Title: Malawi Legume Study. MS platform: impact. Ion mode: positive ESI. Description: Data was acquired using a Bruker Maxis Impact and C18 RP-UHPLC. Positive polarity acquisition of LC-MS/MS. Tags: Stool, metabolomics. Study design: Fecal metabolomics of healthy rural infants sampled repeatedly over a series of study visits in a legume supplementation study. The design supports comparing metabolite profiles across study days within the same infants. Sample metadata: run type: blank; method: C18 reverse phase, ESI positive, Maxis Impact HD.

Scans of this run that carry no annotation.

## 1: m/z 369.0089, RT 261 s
mzs = { 122.996, 174.998, 188.963, 210.920, 216.001, 247.929, 248.917, 250.103, 257.930, 320.030, 331.210, 338.721, 339.000, 348.016, 349.009, 354.046, 358.005, 360.013 };
intensities = { 26, 31, 27, 23, 23, 64, 23, 24, 23, 31, 36, 35, 43, 38, 100, 24, 35, 23 };

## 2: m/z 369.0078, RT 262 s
mzs = { 120.974, 185.947, 194.848, 229.920, 252.988, 269.936, 275.091, 285.948, 286.316, 291.936, 307.001, 323.983, 327.962, 328.709, 348.973, 358.954, 360.008, 369.012 };
intensities = { 52, 44, 55, 52, 45, 45, 45, 70, 61, 45, 64, 53, 100, 47, 45, 45, 50, 59 };

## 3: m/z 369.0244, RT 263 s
mzs = { 182.964, 190.912, 203.113, 206.968, 247.931, 307.015, 316.136, 320.803, 338.002, 339.676, 344.025, 346.006, 347.002, 347.999, 348.700, 348.998, 350.000, 354.249 };
intensities = { 34, 34, 38, 37, 87, 44, 37, 50, 33, 33, 35, 34, 33, 100, 43, 47, 62, 42 };

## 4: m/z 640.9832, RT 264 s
mzs = { 113.968, 167.018, 243.023, 255.021, 324.378, 352.083, 375.172, 399.969, 482.032, 518.011, 522.007, 526.971, 565.991, 569.169, 594.001, 602.017, 616.084, 632.559 };
intensities = { 30, 34, 24, 29, 23, 26, 28, 28, 27, 36, 26, 33, 28, 33, 29, 100, 29, 34 };

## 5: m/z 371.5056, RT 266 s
mzs = { 145.102, 191.054, 228.972, 232.914, 246.916, 247.931, 285.958, 307.996, 318.002, 332.810, 339.008, 344.885, 348.006, 349.006, 351.013, 358.003, 359.009, 360.424 };
intensities = { 24, 24, 24, 26, 33, 30, 24, 26, 38, 24, 31, 32, 100, 50, 30, 26, 36, 32 };

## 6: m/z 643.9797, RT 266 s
mzs = { 192.824, 224.914, 271.869, 335.366, 340.234, 345.984, 377.919, 386.063, 415.074, 433.909, 475.995, 478.956, 499.097, 550.972, 551.263, 602.017, 641.000, 641.516 };
intensities = { 18, 22, 22, 21, 26, 17, 16, 18, 15, 17, 18, 14, 16, 14, 16, 100, 59, 19 };

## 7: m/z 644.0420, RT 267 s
mzs = { 193.030, 229.926, 246.847, 254.923, 266.972, 326.973, 373.963, 432.941, 463.089, 520.020, 554.977, 581.532, 581.929, 583.006, 602.034, 603.038, 641.014, 641.524 };
intensities = { 21, 26, 20, 29, 25, 25, 38, 22, 25, 22, 31, 22, 21, 22, 72, 23, 100, 38 };

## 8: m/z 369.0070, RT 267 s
mzs = { 134.091, 149.022, 232.919, 243.935, 247.930, 267.085, 288.901, 289.982, 330.722, 340.009, 348.009, 348.716, 348.997, 350.008, 352.112, 355.959, 358.004, 360.009 };
intensities = { 32, 35, 32, 32, 64, 32, 35, 60, 40, 32, 35, 39, 100, 35, 44, 59, 56, 60 };

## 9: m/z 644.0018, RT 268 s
mzs = { 263.945, 267.021, 302.035, 376.393, 455.871, 455.975, 477.217, 490.514, 516.679, 532.010, 563.808, 596.099, 598.343, 602.027, 624.263, 641.008, 641.501, 644.010 };
intensities = { 4, 4, 4, 4, 4, 3, 3, 3, 3, 3, 4, 4, 4, 7, 4, 28, 8, 100 };

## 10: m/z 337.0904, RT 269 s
mzs = { 140.063, 165.066, 174.021, 183.005, 187.043, 214.873, 218.948, 219.025, 227.890, 238.200, 264.892, 269.110, 284.093, 312.959, 313.200, 317.980, 331.218, 333.227 };
intensities = { 38, 46, 26, 58, 36, 26, 41, 35, 28, 29, 26, 30, 39, 35, 100, 28, 51, 32 };

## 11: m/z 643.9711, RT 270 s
mzs = { 81.076, 194.927, 267.948, 271.058, 311.947, 338.221, 396.195, 407.458, 465.229, 530.625, 568.837, 573.044, 579.048, 602.011, 609.513, 612.148, 620.395, 641.006 };
intensities = { 44, 37, 36, 40, 43, 35, 45, 36, 41, 44, 36, 40, 39, 100, 56, 55, 51, 87 };

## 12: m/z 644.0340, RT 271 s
mzs = { 115.961, 160.023, 162.967, 268.051, 301.825, 332.279, 334.890, 359.042, 379.132, 499.975, 518.005, 522.995, 546.972, 547.078, 602.026, 640.565, 641.005, 641.501 };
intensities = { 12, 11, 12, 13, 11, 13, 12, 16, 12, 12, 18, 12, 11, 12, 38, 12, 100, 31 };

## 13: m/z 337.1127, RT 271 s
mzs = { 126.950, 172.096, 191.032, 201.014, 213.047, 219.017, 233.987, 258.860, 264.929, 271.981, 276.198, 282.102, 297.890, 298.997, 322.915, 329.209, 331.210, 332.221 };
intensities = { 78, 76, 54, 78, 41, 54, 59, 49, 54, 61, 73, 51, 100, 54, 73, 61, 98, 56 };

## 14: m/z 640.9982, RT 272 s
mzs = { 156.977, 204.967, 206.926, 207.949, 249.085, 268.900, 272.931, 313.382, 317.992, 326.698, 352.950, 409.165, 480.150, 534.486, 601.836, 617.982, 638.417, 641.003 };
intensities = { 45, 36, 34, 44, 31, 41, 31, 38, 36, 35, 56, 32, 38, 38, 32, 32, 32, 100 };

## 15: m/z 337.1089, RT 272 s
mzs = { 84.959, 91.128, 125.077, 131.975, 145.972, 149.055, 153.092, 191.017, 205.051, 206.923, 258.974, 292.899, 294.056, 303.196, 307.153, 315.883, 331.229, 335.219 };
intensities = { 51, 71, 63, 78, 78, 59, 59, 63, 54, 63, 61, 68, 66, 54, 51, 71, 95, 100 };

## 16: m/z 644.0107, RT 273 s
mzs = { 86.104, 140.043, 162.807, 330.859, 351.969, 377.013, 379.015, 426.322, 431.131, 535.097, 563.039, 601.002, 602.036, 602.080, 606.647, 639.967, 641.009, 644.009 };
intensities = { 4, 3, 4, 4, 4, 3, 3, 4, 4, 4, 4, 4, 5, 5, 4, 4, 15, 100 };

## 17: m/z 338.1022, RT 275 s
mzs = { 118.921, 119.015, 135.099, 175.005, 213.031, 232.913, 256.257, 260.976, 275.108, 289.178, 299.079, 303.220, 310.958, 313.061, 320.060, 331.165, 331.214, 338.107 };
intensities = { 11, 8, 9, 14, 11, 11, 8, 9, 13, 22, 11, 11, 8, 10, 10, 9, 22, 100 };

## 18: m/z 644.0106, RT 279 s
mzs = { 245.006, 274.276, 311.950, 338.951, 471.205, 535.425, 561.980, 562.824, 582.007, 598.004, 602.023, 622.032, 625.677, 632.262, 641.002, 641.381, 641.501, 644.010 };
intensities = { 3, 4, 3, 2, 3, 4, 3, 3, 3, 2, 8, 3, 3, 3, 16, 4, 4, 100 };

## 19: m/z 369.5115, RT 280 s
mzs = { 107.026, 129.101, 185.960, 189.880, 237.115, 246.903, 247.931, 262.995, 265.941, 269.995, 271.936, 289.025, 299.978, 323.982, 331.219, 339.001, 350.419, 358.003 };
intensities = { 31, 33, 35, 32, 35, 31, 100, 32, 40, 32, 35, 38, 48, 30, 38, 39, 36, 94 };

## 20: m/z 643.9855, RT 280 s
mzs = { 151.040, 210.023, 219.021, 223.995, 228.048, 282.921, 324.823, 328.053, 380.851, 415.963, 444.844, 516.963, 530.760, 534.083, 545.493, 553.437, 579.001, 641.008 };
intensities = { 40, 40, 46, 38, 51, 46, 75, 42, 40, 42, 48, 40, 43, 58, 55, 43, 49, 100 };

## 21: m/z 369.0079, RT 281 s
mzs = { 123.050, 167.943, 232.921, 247.929, 265.951, 288.104, 298.982, 308.994, 327.998, 329.005, 329.889, 339.001, 341.223, 348.014, 348.682, 349.007, 359.242, 367.307 };
intensities = { 26, 35, 25, 47, 37, 33, 28, 26, 32, 35, 25, 31, 28, 45, 23, 100, 35, 26 };

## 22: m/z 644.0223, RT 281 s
mzs = { 106.037, 136.921, 155.095, 218.042, 224.883, 245.942, 379.184, 444.760, 476.011, 511.828, 551.761, 599.042, 602.021, 603.041, 622.033, 626.151, 632.901, 640.999 };
intensities = { 17, 23, 21, 18, 22, 20, 17, 20, 25, 19, 19, 19, 100, 18, 23, 17, 31, 38 };

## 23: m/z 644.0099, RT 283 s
mzs = { 169.952, 265.038, 298.963, 299.118, 306.103, 323.930, 356.077, 370.826, 392.449, 411.379, 446.683, 477.000, 508.596, 513.109, 602.016, 625.892, 641.012, 644.013 };
intensities = { 6, 6, 4, 6, 4, 5, 5, 5, 5, 5, 4, 4, 5, 5, 15, 4, 15, 100 };

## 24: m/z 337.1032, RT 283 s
mzs = { 141.025, 150.015, 179.069, 189.047, 204.932, 210.839, 217.079, 220.905, 224.035, 295.052, 312.830, 313.058, 313.213, 331.218, 335.192, 337.102 };
intensities = { 5, 4, 4, 4, 4, 4, 7, 7, 6, 6, 6, 4, 4, 17, 4, 100 };

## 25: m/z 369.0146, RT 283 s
mzs = { 98.987, 120.978, 194.099, 213.959, 220.940, 241.947, 246.917, 247.932, 287.933, 296.945, 313.945, 331.962, 334.885, 338.996, 339.702, 342.067, 348.705, 362.017 };
intensities = { 48, 42, 45, 43, 46, 40, 100, 98, 48, 45, 48, 43, 72, 62, 45, 45, 58, 66 };

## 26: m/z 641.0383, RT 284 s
mzs = { 129.073, 133.970, 152.999, 164.006, 179.070, 232.939, 257.028, 416.960, 455.995, 518.968, 529.324, 538.489, 543.180, 556.024, 581.037, 602.033, 622.039, 639.214 };
intensities = { 74, 58, 52, 56, 82, 50, 50, 52, 62, 64, 58, 52, 56, 56, 66, 100, 64, 54 };

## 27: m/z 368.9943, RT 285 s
mzs = { 95.015, 215.915, 230.916, 243.935, 245.940, 247.929, 266.989, 288.928, 292.953, 304.906, 311.947, 320.017, 326.046, 329.962, 339.013, 349.001, 358.002, 360.007 };
intensities = { 42, 47, 37, 58, 36, 100, 32, 30, 30, 30, 41, 47, 38, 39, 62, 68, 52, 34 };

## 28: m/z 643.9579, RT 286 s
mzs = { 156.984, 195.068, 260.951, 309.108, 353.955, 448.533, 477.879, 479.509, 494.452, 549.972, 552.260, 581.103, 581.584, 595.503, 602.018, 637.537, 640.996, 641.506 };
intensities = { 25, 20, 23, 21, 26, 21, 21, 22, 26, 24, 27, 21, 21, 24, 26, 24, 100, 66 };

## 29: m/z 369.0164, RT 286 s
mzs = { 138.988, 226.910, 243.954, 247.924, 287.946, 290.928, 311.949, 317.996, 325.975, 328.092, 338.684, 338.851, 339.719, 339.994, 349.006, 354.753, 358.052, 360.008 };
intensities = { 37, 29, 36, 30, 36, 45, 45, 29, 33, 32, 36, 35, 29, 38, 100, 31, 32, 30 };

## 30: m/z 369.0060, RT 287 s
mzs = { 183.950, 220.937, 243.934, 245.938, 247.934, 261.068, 265.952, 267.953, 271.937, 286.967, 306.007, 315.927, 334.940, 339.216, 348.009, 351.964, 359.246, 367.115 };
intensities = { 61, 63, 85, 98, 89, 70, 83, 93, 100, 65, 67, 63, 96, 65, 74, 70, 76, 72 };

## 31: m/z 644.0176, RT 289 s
mzs = { 277.026, 298.939, 339.162, 448.084, 496.992, 504.303, 522.602, 540.020, 540.915, 551.230, 558.121, 560.911, 575.934, 602.027, 606.146, 641.011, 641.501, 644.012 };
intensities = { 4, 3, 4, 4, 5, 4, 4, 4, 4, 5, 4, 4, 4, 11, 4, 20, 11, 100 };

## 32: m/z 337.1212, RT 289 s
mzs = { 113.129, 189.157, 202.968, 212.848, 214.858, 224.156, 247.038, 251.996, 285.836, 288.920, 301.113, 307.760, 310.891, 317.172, 327.219, 331.213, 332.217, 335.386 };
intensities = { 39, 43, 29, 42, 28, 28, 42, 42, 49, 36, 33, 39, 44, 38, 35, 100, 42, 29 };

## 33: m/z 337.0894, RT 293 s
mzs = { 140.072, 150.015, 150.898, 157.096, 163.971, 179.042, 194.892, 213.954, 227.121, 229.924, 239.960, 274.914, 287.014, 288.920, 328.929, 331.018, 331.196, 332.210 };
intensities = { 67, 85, 51, 62, 51, 62, 51, 51, 62, 49, 90, 51, 100, 59, 72, 54, 54, 51 };

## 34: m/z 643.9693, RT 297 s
mzs = { 116.901, 211.023, 333.018, 352.957, 362.993, 378.150, 438.884, 463.874, 506.225, 602.029, 603.870, 605.360, 622.848, 631.159, 637.979, 640.996, 641.241, 641.506 };
intensities = { 34, 35, 43, 46, 32, 34, 34, 42, 33, 41, 34, 39, 42, 32, 39, 100, 37, 73 };

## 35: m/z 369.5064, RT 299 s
mzs = { 120.976, 158.029, 192.133, 228.969, 247.924, 268.183, 269.105, 271.928, 288.985, 308.722, 311.941, 331.211, 341.310, 347.996, 348.350, 349.004, 351.960, 358.003 };
intensities = { 65, 63, 89, 91, 70, 63, 65, 98, 65, 65, 72, 65, 87, 59, 83, 100, 65, 96 };

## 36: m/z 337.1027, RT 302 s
mzs = { 99.987, 114.924, 137.000, 161.001, 164.055, 222.943, 242.998, 262.963, 292.959, 294.140, 298.996, 312.912, 321.220, 327.962, 329.016, 331.214, 332.235, 337.100 };
intensities = { 8, 7, 8, 10, 7, 8, 8, 16, 13, 8, 8, 9, 8, 8, 12, 29, 7, 100 };

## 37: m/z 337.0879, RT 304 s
mzs = { 105.036, 139.989, 173.008, 204.933, 216.927, 219.141, 238.154, 255.179, 259.910, 302.896, 308.919, 310.934, 314.211, 315.391, 322.310, 328.720, 335.186, 335.213 };
intensities = { 63, 59, 78, 66, 56, 63, 100, 63, 56, 63, 54, 68, 59, 90, 54, 68, 61, 63 };

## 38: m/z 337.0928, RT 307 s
mzs = { 83.084, 142.122, 145.010, 182.076, 212.033, 214.879, 217.120, 221.927, 243.004, 248.859, 278.945, 289.842, 296.237, 311.902, 313.911, 326.054, 331.209, 332.212 };
intensities = { 62, 68, 74, 76, 71, 53, 100, 65, 59, 74, 76, 56, 59, 76, 76, 59, 85, 71 };

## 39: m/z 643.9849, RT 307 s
mzs = { 211.131, 218.869, 267.935, 378.901, 385.866, 389.279, 513.084, 527.889, 534.291, 562.649, 564.595, 602.036, 623.797, 623.851, 641.004, 641.268, 641.313, 641.744 };
intensities = { 37, 32, 49, 33, 34, 39, 35, 43, 35, 37, 38, 52, 43, 34, 100, 40, 45, 38 };

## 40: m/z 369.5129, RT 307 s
mzs = { 159.984, 182.966, 191.027, 229.920, 245.938, 247.925, 297.943, 299.716, 307.991, 311.949, 327.288, 347.023, 347.691, 349.000, 355.946, 358.005, 359.776, 367.246 };
intensities = { 42, 48, 49, 82, 42, 52, 51, 46, 70, 42, 64, 63, 43, 100, 46, 79, 73, 42 };

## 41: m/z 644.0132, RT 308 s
mzs = { 139.067, 201.056, 206.935, 208.978, 333.157, 420.937, 472.163, 472.929, 515.384, 522.003, 525.536, 602.023, 605.012, 622.034, 625.434, 640.999, 641.084, 644.016 };
intensities = { 5, 6, 7, 5, 7, 6, 5, 7, 5, 7, 7, 17, 6, 7, 5, 13, 6, 100 };

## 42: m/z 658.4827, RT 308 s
mzs = { 99.081, 117.091, 174.048, 175.133, 233.172, 261.011, 291.212, 293.202, 303.143, 349.221, 349.247, 367.267, 369.356, 415.671, 532.789, 583.012, 596.044, 640.993 };
intensities = { 15, 100, 13, 39, 14, 10, 20, 13, 10, 9, 11, 9, 11, 9, 13, 11, 11, 23 };

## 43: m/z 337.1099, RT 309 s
mzs = { 123.119, 137.060, 143.003, 163.071, 163.104, 204.943, 212.064, 213.847, 223.019, 229.107, 245.908, 255.080, 265.116, 275.135, 281.174, 291.991, 331.215, 335.221 };
intensities = { 25, 25, 24, 20, 27, 19, 25, 20, 23, 22, 23, 18, 27, 34, 18, 19, 100, 26 };

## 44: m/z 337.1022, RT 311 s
mzs = { 91.057, 105.976, 145.101, 150.893, 177.966, 193.157, 242.857, 251.093, 269.088, 292.998, 299.077, 301.147, 310.993, 315.960, 322.981, 331.217, 335.167, 337.104 };
intensities = { 5, 5, 6, 5, 5, 5, 5, 4, 5, 4, 6, 4, 5, 4, 6, 10, 4, 100 };

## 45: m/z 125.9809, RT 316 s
mzs = { 84.962, 85.077, 102.970, 103.943, 118.958 };
intensities = { 100, 6, 33, 5, 8 };

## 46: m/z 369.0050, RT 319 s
mzs = { 230.932, 243.941, 247.934, 252.928, 268.260, 286.068, 307.952, 307.994, 318.889, 338.698, 338.727, 345.203, 348.075, 349.251, 349.977, 355.962, 358.011, 360.016 };
intensities = { 30, 33, 37, 36, 100, 32, 35, 47, 34, 32, 38, 33, 40, 33, 37, 37, 80, 48 };

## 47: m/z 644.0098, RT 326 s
mzs = { 163.023, 257.084, 264.279, 275.113, 310.015, 321.058, 324.790, 332.999, 393.241, 438.224, 455.993, 475.667, 520.048, 531.563, 561.935, 602.021, 641.005, 644.014 };
intensities = { 9, 7, 8, 7, 9, 11, 9, 9, 7, 8, 9, 7, 8, 8, 8, 11, 16, 100 };

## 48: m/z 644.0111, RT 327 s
mzs = { 98.982, 115.032, 162.968, 232.884, 242.103, 274.067, 300.072, 304.007, 317.060, 337.200, 367.076, 367.286, 396.927, 577.865, 599.988, 640.988, 641.990, 644.008 };
intensities = { 4, 3, 7, 3, 5, 6, 4, 4, 7, 4, 4, 4, 4, 4, 6, 15, 4, 100 };

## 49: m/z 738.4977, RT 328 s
mzs = { 159.032, 209.947, 221.935, 313.214, 337.202, 346.817, 489.069, 519.168, 533.039, 590.996, 591.046, 591.305, 611.000, 648.604, 714.008, 728.383, 735.820, 738.505 };
intensities = { 16, 25, 17, 15, 15, 19, 16, 24, 14, 15, 22, 16, 19, 22, 22, 17, 17, 100 };

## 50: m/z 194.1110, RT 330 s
mzs = { 92.942, 135.048, 139.113, 157.975, 168.970, 172.967, 177.029, 188.917 };
intensities = { 46, 100, 35, 60, 44, 42, 39, 42 };

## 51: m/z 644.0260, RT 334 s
mzs = { 101.059, 210.967, 268.964, 292.991, 317.060, 376.892, 382.810, 402.172, 431.979, 529.080, 561.782, 574.528, 578.063, 585.628, 604.580, 622.039, 640.996, 644.018 };
intensities = { 5, 5, 6, 11, 5, 7, 6, 5, 5, 7, 5, 6, 5, 5, 6, 7, 11, 100 };

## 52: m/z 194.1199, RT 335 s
mzs = { 105.025, 116.996, 131.000, 135.047, 136.048, 148.110, 183.037, 194.116 };
intensities = { 7, 10, 5, 23, 5, 5, 10, 100 };

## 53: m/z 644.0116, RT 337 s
mzs = { 101.062, 270.980, 274.065, 298.982, 299.123, 344.834, 441.148, 457.806, 515.018, 523.334, 555.545, 580.017, 593.608, 595.891, 622.044, 623.082, 627.082, 644.009 };
intensities = { 12, 10, 9, 8, 8, 9, 10, 9, 9, 9, 11, 9, 11, 9, 9, 9, 12, 100 };

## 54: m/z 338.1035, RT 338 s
mzs = { 80.951, 107.083, 180.929, 181.119, 224.151, 268.073, 290.274, 291.968, 294.039, 295.188, 307.277, 310.886, 313.051, 319.216, 320.272, 328.050, 331.209, 338.106 };
intensities = { 19, 10, 10, 13, 11, 16, 11, 13, 10, 12, 11, 14, 15, 11, 10, 11, 18, 100 };

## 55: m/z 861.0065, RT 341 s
mzs = { 126.050, 138.054, 144.065, 168.064, 187.077, 204.085, 205.084, 223.023, 282.286, 366.140, 370.226, 429.049, 512.201, 569.218, 665.621, 682.631, 705.913, 858.984 };
intensities = { 24, 16, 12, 23, 17, 100, 16, 12, 19, 41, 12, 13, 14, 12, 15, 26, 12, 14 };

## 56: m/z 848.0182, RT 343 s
mzs = { 138.056, 145.069, 175.144, 183.039, 184.071, 204.063, 204.085, 239.034, 282.282, 304.992, 366.138, 473.217, 536.169, 539.764, 639.627, 656.611, 657.613, 846.445 };
intensities = { 16, 14, 16, 12, 11, 11, 100, 12, 14, 11, 13, 11, 11, 11, 11, 28, 23, 15 };

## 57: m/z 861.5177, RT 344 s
mzs = { 127.041, 186.075, 204.085, 282.278, 300.294, 350.143, 366.134, 367.147, 424.381, 512.198, 602.320, 664.622, 682.573, 682.633, 683.638, 744.127, 859.471, 859.966 };
intensities = { 10, 15, 100, 13, 9, 12, 37, 9, 10, 19, 9, 25, 10, 31, 18, 9, 19, 19 };

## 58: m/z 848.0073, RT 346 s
mzs = { 126.052, 138.055, 186.077, 204.082, 350.144, 366.142, 367.143, 441.801, 574.979, 605.404, 638.618, 656.621, 657.613, 686.540, 715.281, 741.844, 846.026, 846.466 };
intensities = { 11, 10, 8, 100, 11, 41, 11, 9, 9, 9, 10, 14, 19, 9, 8, 12, 9, 12 };

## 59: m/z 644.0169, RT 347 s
mzs = { 80.952, 165.032, 199.982, 207.013, 226.895, 253.269, 270.006, 292.879, 301.266, 317.062, 410.925, 433.027, 473.150, 509.492, 553.840, 569.356, 602.019, 644.008 };
intensities = { 11, 9, 9, 17, 9, 8, 10, 9, 8, 17, 9, 12, 10, 9, 8, 9, 15, 100 };

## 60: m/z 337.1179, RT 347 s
mzs = { 85.102, 155.079, 169.199, 202.926, 232.919, 239.967, 242.949, 242.998, 316.992, 326.252, 331.208 };
intensities = { 52, 58, 67, 35, 40, 42, 58, 56, 38, 100, 40 };
